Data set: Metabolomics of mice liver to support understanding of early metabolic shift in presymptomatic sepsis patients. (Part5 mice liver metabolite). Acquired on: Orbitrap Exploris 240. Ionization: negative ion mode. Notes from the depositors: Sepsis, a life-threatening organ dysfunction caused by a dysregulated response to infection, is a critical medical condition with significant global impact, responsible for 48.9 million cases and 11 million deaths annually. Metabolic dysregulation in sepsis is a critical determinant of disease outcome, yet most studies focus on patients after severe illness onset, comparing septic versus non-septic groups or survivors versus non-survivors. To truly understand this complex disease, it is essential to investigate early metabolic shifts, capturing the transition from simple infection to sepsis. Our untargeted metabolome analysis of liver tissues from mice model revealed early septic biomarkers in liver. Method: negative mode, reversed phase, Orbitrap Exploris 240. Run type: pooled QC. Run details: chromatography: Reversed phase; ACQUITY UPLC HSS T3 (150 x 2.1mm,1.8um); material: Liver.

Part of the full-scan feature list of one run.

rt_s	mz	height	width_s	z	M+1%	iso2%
672	530.792	3.9e4	17	-	-	-
672	176.949	3.6e4	8	-	-	-
673	308.864	4.6e4	52	-	-	-
675	223.901	9.6e4	14	-	-	-
675	507.876	4.2e4	76	-	-	-
675	266.896	4.0e4	30	-	-	-
676	219.950	1.1e5	11	-	-	-
676	212.921	5.8e4	32	-	-	-
676	200.859	5.4e4	6	-	-	-
676	644.850	3.5e4	25	-	-	-
677	102.934	6.1e4	11	-	-	-
677	127.942	4.0e4	9	-	-	-
677	463.890	3.7e4	10	-	-	-
677	187.873	3.5e4	9	-	-	-
677	162.933	3.6e4	5	-	-	-
677	130.984	3.5e4	26	-	-	-
678	380.922	4.8e4	46	-	-	-
678	163.978	4.7e4	104	-	-	-
678	147.939	3.5e4	122	-	-	-
679	462.878	1.1e5	185	-	-	-
679	365.884	3.6e4	24	-	-	-
679	189.889	3.6e4	19	-	-	-
679	219.951	8.6e4	16	-	-	-
679	394.818	4.2e4	12	-	-	-
681	199.900	4.4e4	177	-	-	-
681	186.888	3.6e4	11	-	-	-
682	327.906	4.1e4	22	-	-	-
683	164.895	4.5e4	87	-	-	-
683	154.974	3.5e4	19	-	-	-
683	530.792	3.8e4	8	-	-	-
683	159.887	3.5e4	34	-	-	-
684	182.902	3.9e4	14	-	-	-
684	123.911	3.7e4	14	-	-	-
684	162.934	3.6e4	6	-	-	-
684	407.879	3.5e4	13	-	-	-
685	223.901	9.7e4	9	-	-	-
685	147.942	3.5e4	36	-	-	-
685	556.720	3.5e4	11	-	-	-
685	178.904	3.9e4	51	-	-	-
686	127.942	4.1e4	27	-	-	-
686	165.894	3.7e4	4	-	-	-
687	209.923	7.5e4	87	-	-	-
687	515.823	4.0e4	72	-	-	-
687	338.874	4.5e4	126	-	-	-
687	271.874	3.5e4	28	-	-	-
688	102.934	6.3e4	6	-	-	-
688	519.778	3.6e4	31	-	-	-
689	121.923	3.6e4	73	-	-	-
691	274.859	4.5e4	106	-	-	-
691	390.873	4.1e4	52	-	-	-
691	214.926	3.6e4	5	-	-	-
691	263.866	5.7e4	17	-	-	-
691	175.962	4.6e4	36	-	-	-
691	193.997	4.3e4	9	-	-	-
692	678.797	3.8e4	12	-	-	-
692	624.754	3.7e4	20	-	-	-
692	594.838	3.7e4	45	-	-	-
693	324.908	4.0e4	14	-	-	-
693	320.833	3.7e4	3	-	-	-
693	192.890	4.2e4	84	-	-	-
694	223.901	9.7e4	15	-	-	-
694	524.775	4.6e4	169	-	-	-
694	271.228	3.9e4	8	-	-	-
695	102.934	7.5e4	4	-	-	-
695	174.926	3.8e4	41	-	-	-
695	330.899	3.5e4	5	-	-	-
696	219.951	8.5e4	7	-	-	-
696	200.859	4.4e4	17	-	-	-
696	178.961	3.9e4	5	-	-	-
696	216.870	3.5e4	21	-	-	-
698	390.872	4.9e4	22	-	-	-
698	464.164	3.7e4	13	-	-	-
698	539.825	3.6e4	12	-	-	-
699	617.767	3.9e4	9	-	-	-
699	556.720	3.8e4	17	-	-	-
699	102.934	5.9e4	8	-	-	-
700	339.233	5.1e4	5	-	-	-
700	238.858	4.2e4	52	-	-	-
701	223.902	8.4e4	5	-	-	-
701	616.767	3.7e4	14	-	-	-
701	477.778	3.6e4	5	-	-	-
701	204.897	3.5e4	7	-	-	-
702	271.874	3.6e4	16	-	-	-
705	680.058	1.1e5	5	1	60	36
705	670.028	6.2e4	5	1	49	87
706	305.910	3.7e4	20	-	-	-
706	204.974	3.7e4	45	-	-	-
707	541.824	3.9e4	47	-	-	-
708	152.978	3.7e4	25	-	-	-
708	191.946	3.9e4	47	-	-	-
709	321.872	4.3e4	22	-	-	-
710	343.893	3.8e4	12	-	-	-
710	346.863	3.5e4	46	-	-	-
710	102.934	7.1e4	9	-	-	-
711	394.817	3.6e4	25	-	-	-
713	102.933	6.9e4	5	-	-	-
713	474.781	4.7e4	26	-	-	-
714	517.780	3.6e4	11	-	-	-
716	241.914	7.6e4	8	-	-	-
716	183.856	7.5e4	4	-	-	-
